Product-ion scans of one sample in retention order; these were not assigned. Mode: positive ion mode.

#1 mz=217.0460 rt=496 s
dominant, >60%: 133.928	135.924 | minor, 5-25%: 92.901	92.909	98.963	100.956	112.961	114.966	121.064	161.058	174.103	177.098	177.118	178.014	198.107	201.052	202.056	202.143

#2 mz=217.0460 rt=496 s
dominant, >60%: 133.932 | major, 25-60%: 135.924 | minor, 5-25%: 141.009	153.934	164.107	173.062	176.083	177.041	190.158	191.122	194.988	203.086	204.098

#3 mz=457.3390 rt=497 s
dominant, >60%: 285.094	373.297 | major, 25-60%: 72.076	394.266	401.951	411.151 | minor, 5-25%: 87.945	127.168	172.184	179.089	187.003	311.100	322.232	367.667	374.827	400.983	415.275	447.329

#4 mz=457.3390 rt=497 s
dominant, >60%: 140.059	261.132	283.262	290.240	302.252	307.235	411.144	415.255	421.284	437.214 | major, 25-60%: 130.090	222.986	285.100	329.088	337.115	415.043	417.329	417.366

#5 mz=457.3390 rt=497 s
dominant, >60%: 411.161 | major, 25-60%: 97.081	217.098	371.261	439.432	441.351	448.922 | minor, 5-25%: 93.071	146.969	285.094	328.971	341.115	347.168	378.864	400.966	400.984	429.291	439.294

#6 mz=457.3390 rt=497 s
dominant, >60%: 411.161 | major, 25-60%: 286.101	325.024	373.041	428.228	443.236 | minor, 5-25%: 89.060	207.035	244.884	285.096	323.140	327.179	327.981	330.923	389.186	401.978	418.852	439.353

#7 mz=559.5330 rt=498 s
dominant, >60%: 522.597 | minor, 5-25%: 147.061	191.179	193.024	365.804	387.830	439.805	440.130	445.298	471.094	480.272	499.338	503.501	517.476	521.260	521.364	523.523	541.474

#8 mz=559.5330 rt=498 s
dominant, >60%: 283.821	522.601 | major, 25-60%: 116.055	185.022	423.118	474.993	475.246	517.158	517.305	518.436	522.621	527.359 | minor, 5-25%: 269.239	391.195	438.054	513.338	542.533

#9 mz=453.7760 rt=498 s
dominant, >60%: 371.161	413.253 | major, 25-60%: 70.897	127.076	163.829	259.150	285.092	311.361	372.170	406.422	411.169	413.382	428.125	436.422 | minor, 5-25%: 73.064	270.321	311.213	336.235

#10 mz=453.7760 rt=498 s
dominant, >60%: 237.078	371.158	411.167 | major, 25-60%: 138.132	155.075	193.055	301.152	329.123	373.165	413.268	414.278	436.423 | minor, 5-25%: 95.089	133.088	138.123	166.121	360.218	413.289

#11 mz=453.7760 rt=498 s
dominant, >60%: 436.413 | major, 25-60%: 93.072	133.081	138.129	193.043	270.316	371.144	414.265	416.037 | minor, 5-25%: 116.054	139.122	281.812	285.113	328.886	329.200	375.057	408.418	411.159

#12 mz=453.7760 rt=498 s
dominant, >60%: 121.106	138.130	193.049	437.260 | major, 25-60%: 190.066	282.131	309.129	371.158	371.175	372.173	373.147	413.274	414.281	415.052	415.258	436.417 | minor, 5-25%: 385.177	411.195

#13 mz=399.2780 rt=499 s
dominant, >60%: 159.008	273.165 | major, 25-60%: 80.097	89.061	138.133	199.071 | minor, 5-25%: 103.076	237.887	249.995	254.972	283.262	295.217	316.936	332.854	357.152	383.136	389.741	393.397

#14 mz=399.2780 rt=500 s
dominant, >60%: 178.054 | major, 25-60%: 89.061	243.125	311.295	316.130	318.786	359.095	383.115 | minor, 5-25%: 283.267	331.133	358.151

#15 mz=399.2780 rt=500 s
dominant, >60%: 283.263	342.111	357.130 | major, 25-60%: 89.063	111.044	133.108	284.265	306.186	315.161	318.789	356.137	391.739 | minor, 5-25%: 64.091	149.022	172.121	274.264	317.807

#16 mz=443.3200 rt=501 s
dominant, >60%: 336.071	389.093 | major, 25-60%: 97.033	164.111	185.023	190.082	198.085	318.795	322.356	323.831	352.679	363.783	383.257	402.977	403.006	407.298	429.356 | minor, 5-25%: 69.932

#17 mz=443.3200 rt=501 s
dominant, >60%: 299.079	401.994	402.966	404.954 | major, 25-60%: 83.085	198.060	214.239	236.029	295.135	319.769	324.232	325.978	347.178	348.178	362.962	400.968	400.987	415.192

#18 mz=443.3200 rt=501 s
dominant, >60%: 402.976 | major, 25-60%: 133.085	400.991	403.986	429.239 | minor, 5-25%: 274.805	278.781	303.250	320.785	327.196	400.233	400.968	401.966	401.992	402.931	403.049	404.974	436.961

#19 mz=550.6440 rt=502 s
dominant, >60%: 219.139	265.164	503.139	532.509 | major, 25-60%: 109.096	163.149	179.980	256.971	274.798	286.719	312.118	363.793	425.837	451.199	453.238	485.108	508.358	510.164

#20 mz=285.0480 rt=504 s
dominant, >60%: 168.115 | major, 25-60%: 106.041	136.177	163.074	173.169	175.128	184.982	203.082	206.178	207.779	216.884	226.136	244.990	267.010	268.985 | minor, 5-25%: 116.959	203.060	215.885

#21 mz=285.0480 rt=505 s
dominant, >60%: 224.235	244.206	247.032 | major, 25-60%: 155.078	216.875	243.917	247.010	268.976

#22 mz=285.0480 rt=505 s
dominant, >60%: 141.901	155.080	189.159	243.289 | major, 25-60%: 157.040	212.156	243.990	269.975

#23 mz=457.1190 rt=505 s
dominant, >60%: 400.985 | major, 25-60%: 280.256	302.161	311.134	416.041 | minor, 5-25%: 109.866	198.241	276.290	286.095	311.114	331.865	347.172	347.895	368.951	401.988	411.167	419.016	441.349

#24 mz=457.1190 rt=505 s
dominant, >60%: 400.983 | major, 25-60%: 153.860	285.086	374.829	411.158	438.393 | minor, 5-25%: 153.082	202.824	219.057	276.970	283.258	347.176	376.150	385.994	411.380	412.172	416.017	419.259

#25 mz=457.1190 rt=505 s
dominant, >60%: 195.930	291.115	400.989	411.159 | major, 25-60%: 209.117	285.096	311.097	411.273	415.026	415.308	417.283	419.180	425.262	455.395 | minor, 5-25%: 353.042	354.102	401.891	455.361

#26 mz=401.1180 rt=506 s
dominant, >60%: 103.045	175.114	233.111	274.789	355.062	384.207 | major, 25-60%: 314.979	315.225	361.296

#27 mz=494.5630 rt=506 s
dominant, >60%: 494.566 | trace, <5%: 89.061	102.127	133.086	215.886	217.108	283.268	289.126	359.060	371.104	410.041	411.138	412.140	414.130	453.454	454.984	456.293	479.328

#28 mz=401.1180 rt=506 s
dominant, >60%: 117.965	250.996	273.859 | major, 25-60%: 89.056	116.049	124.976	252.019	278.877	318.784	322.895	341.018	383.332

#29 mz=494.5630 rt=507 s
dominant, >60%: 494.567 | minor, 5-25%: 133.086 | trace, <5%: 121.097	128.112	137.057	235.080	289.125	312.017	329.048	333.112	372.685	412.112	448.293	456.441	488.381	491.938

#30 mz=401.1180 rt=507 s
dominant, >60%: 299.193	361.150 | major, 25-60%: 274.804	356.073	359.139	360.149 | minor, 5-25%: 360.197	399.301

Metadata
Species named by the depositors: Lecanicillium psalliotae
MS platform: Xevo TQ MS
Study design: Pure cultures of the hyperparasitic fungus Lecanicillium psalliotae were grown on different solid substrates (oats, brown rice, white rice, coffee) to compare their metabolite profiles. Runs include blanks and a pooled QC.
Strain: H35
Title: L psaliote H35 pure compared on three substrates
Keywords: Hyperparasite fungi
